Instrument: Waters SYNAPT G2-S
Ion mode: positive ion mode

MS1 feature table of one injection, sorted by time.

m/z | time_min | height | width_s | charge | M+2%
489.256 | 12.31 | 2.7e2 | 2 | - | -
292.133 | 12.31 | 3.7e2 | 5 | - | -
432.197 | 12.31 | 3.0e2 | 4 | - | -
558.306 | 12.32 | 2.4e2 | 2 | - | -
493.273 | 12.32 | 2.3e2 | 2 | - | -
419.222 | 12.32 | 2.6e2 | 2 | - | -
444.241 | 12.33 | 3.4e2 | 3 | - | -
513.297 | 12.33 | 2.4e2 | 7 | - | -
274.174 | 12.34 | 4.1e2 | 2 | - | -
503.273 | 12.34 | 4.2e2 | 4 | - | -
388.169 | 12.34 | 4.0e2 | 6 | - | -
478.255 | 12.34 | 2.4e2 | 6 | - | -
205.158 | 12.37 | 2.8e2 | 3 | - | -
361.171 | 12.37 | 4.2e2 | 5 | 1 | -
111.090 | 12.37 | 2.7e2 | 4 | - | -
447.263 | 12.38 | 3.1e2 | 5 | - | -
652.312 | 12.38 | 2.4e2 | 4 | - | -
432.243 | 12.38 | 2.2e2 | 3 | - | -
387.183 | 12.38 | 2.2e2 | 7 | - | -
464.236 | 12.39 | 3.4e2 | 4 | - | -
489.249 | 12.39 | 3.3e2 | 6 | - | -
244.641 | 12.39 | 2.1e2 | 3 | - | -
229.045 | 12.39 | 2.7e2 | 4 | - | -
503.280 | 12.40 | 2.6e2 | 2 | - | -
256.095 | 12.40 | 3.0e2 | 1 | - | -
558.310 | 12.41 | 3.0e2 | 4 | - | -
477.256 | 12.41 | 3.9e2 | 2 | - | -
268.174 | 12.41 | 2.4e2 | 3 | - | -
521.327 | 12.41 | 2.2e2 | 3 | - | -
189.054 | 12.41 | 2.2e2 | 1 | - | -
503.272 | 12.42 | 3.0e2 | 2 | 1 | -
175.622 | 12.42 | 2.1e2 | 1 | - | -
244.638 | 12.42 | 3.5e2 | 3 | - | -
634.310 | 12.44 | 3.5e2 | 3 | - | -
576.316 | 12.44 | 2.9e2 | 2 | - | -
489.252 | 12.45 | 4.1e2 | 3 | - | -
214.048 | 12.45 | 2.1e2 | 1 | - | -
361.170 | 12.45 | 3.9e2 | 4 | - | -
331.707 | 12.45 | 2.6e2 | 1 | - | -
447.266 | 12.46 | 3.0e2 | 1 | - | -
